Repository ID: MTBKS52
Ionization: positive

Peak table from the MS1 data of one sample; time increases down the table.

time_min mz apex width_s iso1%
15.83 634.633 3.6e1 18 -
15.83 664.677 2.9e1 3 -
15.83 113.964 1.3e1 8 -
15.83 613.558 1.0e1 5 -
15.84 510.501 3.3e1 7 -
15.84 548.519 2.9e1 6 -
15.84 688.674 1.7e1 3 -
15.84 541.552 1.4e1 5 -
15.84 149.027 1.2e1 10 -
15.84 730.698 9.2e0 3 -
15.84 701.671 8.1e0 4 -
15.84 109.524 7.9e0 6 -
15.85 145.958 3.1e1 11 -
15.85 101.010 2.1e1 4 -
15.85 182.193 2.0e1 7 -
15.85 542.554 1.8e1 4 -
15.86 141.959 3.8e1 3 -
15.86 567.572 2.4e1 15 -
15.86 663.451 1.3e1 4 -
15.86 137.966 1.1e1 4 -
15.86 156.991 9.1e0 8 -
15.86 302.888 7.1e0 3 -
15.86 524.523 3.5e1 9 -
15.86 636.638 3.2e1 5 -
15.86 623.657 1.0e1 5 -
15.87 496.478 1.7e1 4 -
15.87 589.559 1.4e1 5 -
15.87 612.656 1.3e1 4 -
15.87 714.687 1.1e1 3 73
15.87 571.481 9.1e0 5 -
15.87 109.519 9.1e0 10 -
15.88 562.529 3.7e1 7 -
15.88 245.888 2.9e1 7 -
15.88 605.589 2.3e1 3 -
15.88 565.547 2.1e1 7 -
15.88 674.660 1.9e1 4 -
15.88 241.888 1.9e1 4 -
15.88 149.020 1.1e1 4 -
15.88 441.331 1.1e1 3 -
15.89 538.538 3.4e1 3 -
